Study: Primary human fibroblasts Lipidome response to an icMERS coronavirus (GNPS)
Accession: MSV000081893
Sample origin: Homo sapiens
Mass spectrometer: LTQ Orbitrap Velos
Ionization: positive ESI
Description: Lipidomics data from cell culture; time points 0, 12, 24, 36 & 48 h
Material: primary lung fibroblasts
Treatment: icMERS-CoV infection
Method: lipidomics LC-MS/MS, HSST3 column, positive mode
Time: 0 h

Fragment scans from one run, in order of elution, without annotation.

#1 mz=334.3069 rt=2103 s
(317.2927,50%), (316.3009,100%), (299.2340,13%), (225.1048,12%), (204.1478,14%),
(169.1904,26%), (149.1972,11%), (115.0855,18%), (101.0661,16%), (99.0999,11%)

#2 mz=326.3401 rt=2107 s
(309.2285,78%), (308.2504,100%), (294.1813,12%), (281.2137,14%), (280.3292,6%),
(267.3086,18%), (266.1468,17%), (256.3232,13%), (214.2255,7%), (168.1779,6%)

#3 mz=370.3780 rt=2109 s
(355.0259,100%), (353.3279,41%), (335.4086,8%), (324.3354,4%), (315.3136,8%),
(311.1618,3%), (259.1357,23%), (241.1298,7%), (147.0578,5%), (129.0111,6%)

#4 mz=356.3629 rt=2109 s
(338.3410,100%), (328.3576,9%), (300.3248,48%), (295.2976,10%), (287.0048,12%),
(286.0083,63%), (285.0079,28%), (284.3307,12%), (267.9991,12%), (104.0339,18%)

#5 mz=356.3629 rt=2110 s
(339.3057,39%), (338.3939,100%), (328.3745,10%), (325.3075,16%), (310.2962,10%),
(300.3381,28%), (296.2706,8%), (269.0797,10%), (268.0342,10%), (104.0991,7%)

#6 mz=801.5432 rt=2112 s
(801.5347,100%), (784.6113,9%), (783.7739,39%), (765.6451,8%), (743.5909,9%),
(742.9248,7%), (741.4791,10%), (737.7896,6%), (689.6658,6%), (518.3485,8%)

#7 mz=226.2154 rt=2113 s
(209.1659,20%), (208.2275,38%), (167.9591,7%), (167.1396,100%), (166.1421,56%),
(150.1627,27%), (141.1177,13%), (123.1461,6%), (100.1032,17%), (86.1089,26%)

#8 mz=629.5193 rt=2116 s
(612.5413,3%), (611.5565,2%), (543.5370,14%), (518.2840,2%), (517.4606,100%),
(487.4561,8%), (475.4728,3%), (461.3574,5%), (431.3758,21%), (364.3080,3%)

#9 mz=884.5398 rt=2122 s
(797.5018,6%), (283.2621,94%), (255.2310,4%), (227.1998,66%), (223.9718,2%),
(199.1685,5%), (184.0731,5%), (171.1374,100%), (133.0855,3%)

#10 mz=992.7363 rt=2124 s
(663.6409,24%), (645.5652,100%), (627.5535,60%), (535.4439,32%), (533.5471,23%),
(517.4180,18%), (515.4025,30%), (351.2854,32%), (295.2464,50%), (277.1917,57%)

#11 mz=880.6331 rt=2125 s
(283.2623,14%), (227.1998,100%), (171.1374,14%), (111.0437,3%)

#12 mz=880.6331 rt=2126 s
(863.6167,12%), (862.8574,5%), (793.6021,5%), (283.2046,19%), (255.1883,3%),
(227.1514,100%)

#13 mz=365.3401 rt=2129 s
(365.3358,64%), (294.2783,52%), (155.1061,43%), (151.1476,66%), (137.1319,73%),
(137.0956,37%), (123.1164,83%), (113.0594,100%), (109.1009,85%), (95.0853,50%)

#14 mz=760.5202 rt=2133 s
(743.6515,8%), (742.6068,8%), (683.5298,56%), (505.1717,8%), (497.4401,59%),
(487.2772,57%), (483.3999,18%), (301.1401,36%), (297.2726,100%), (183.9984,52%)

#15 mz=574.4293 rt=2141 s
(557.3994,30%), (556.3348,9%), (497.4629,32%), (301.1776,14%), (298.1320,2%),
(297.3200,100%)

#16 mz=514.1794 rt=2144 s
(497.3187,37%), (496.4279,18%), (481.2693,11%), (458.3280,27%), (456.3602,8%),
(409.1738,12%), (267.0278,32%), (255.0118,100%), (247.0382,8%), (246.0827,73%)

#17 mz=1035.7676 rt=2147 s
(1017.8353,94%), (999.8829,100%), (998.0724,38%), (976.6532,49%), (975.7080,28%),
(950.9323,29%), (761.0137,31%), (322.2906,28%), (310.2844,45%), (309.2827,38%)

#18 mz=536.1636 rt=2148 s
(503.1064,12%), (477.4771,21%), (415.0352,65%), (359.0273,16%), (344.9750,11%),
(310.3206,22%), (299.0607,100%), (281.0502,70%), (269.2327,26%), (149.0444,42%)

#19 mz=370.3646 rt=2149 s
(370.3635,23%), (352.3562,100%), (340.3556,3%), (325.3281,14%), (324.3247,20%),
(314.3405,6%), (110.0960,2%), (109.1009,4%), (97.1009,3%), (95.0852,5%)

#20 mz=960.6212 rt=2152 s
(883.7925,54%), (743.5226,31%), (697.5940,53%), (687.4569,100%), (683.5677,87%),
(613.4946,32%), (501.3372,71%), (497.4524,75%), (301.1479,34%), (297.2892,73%)

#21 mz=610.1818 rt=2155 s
(356.0690,100%), (355.0688,67%), (300.0611,14%), (299.0605,17%), (286.0087,18%),
(285.0086,26%), (239.0938,16%), (222.0839,14%), (221.0835,27%), (149.0444,20%)

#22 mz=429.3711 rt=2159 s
(411.4041,100%), (393.4148,50%), (383.4688,6%), (373.2243,10%), (341.0344,19%),
(318.9306,11%), (303.2491,6%), (295.2724,5%), (271.2389,6%), (175.0857,5%)

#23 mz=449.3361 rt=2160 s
(433.0761,9%), (432.3690,11%), (431.3845,100%), (419.5015,11%), (417.4931,7%),
(413.4811,13%), (391.2400,13%), (389.3540,8%), (371.2822,6%), (123.0926,7%)

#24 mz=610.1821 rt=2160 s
(418.9942,7%), (415.0351,10%), (400.9834,11%), (355.0688,100%), (299.0606,19%),
(285.0086,27%), (281.0501,14%), (239.0941,15%), (221.0835,26%), (149.0444,16%)

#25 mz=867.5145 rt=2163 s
(849.6398,81%), (809.7767,15%), (807.7118,13%), (782.7070,49%), (723.4121,17%),
(695.5964,40%), (682.5861,18%), (385.2534,100%), (255.2635,19%), (227.2549,12%)

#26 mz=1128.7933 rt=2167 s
(1111.8864,29%), (1110.8821,4%), (901.7883,2%), (885.7314,3%), (559.5322,3%),
(387.3566,6%), (359.3610,4%), (299.2212,3%), (255.2075,100%), (227.1734,11%)

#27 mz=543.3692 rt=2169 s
(526.3705,49%), (525.4625,100%), (524.6754,36%), (511.4531,32%), (508.4692,18%),
(487.1631,33%), (485.3978,16%), (484.4407,21%), (483.3573,14%), (381.3796,13%)

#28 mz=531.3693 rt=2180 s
(514.5019,14%), (513.4730,100%), (512.7088,40%), (486.4688,11%), (475.3965,38%),
(473.3893,22%), (471.4254,14%), (457.3391,12%), (401.0846,8%), (221.2753,8%)

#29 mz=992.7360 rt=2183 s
(975.8053,21%), (663.5753,23%), (645.5645,100%), (627.5380,85%), (535.4415,26%),
(517.3898,21%), (515.4678,21%), (351.2789,29%), (295.2585,47%), (277.2250,46%)

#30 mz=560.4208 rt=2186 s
(543.4596,63%), (542.5168,100%), (541.5413,32%), (525.4798,13%), (504.4944,15%),
(502.6092,23%), (500.5008,14%), (473.4079,67%), (442.3864,15%), (297.3008,13%)
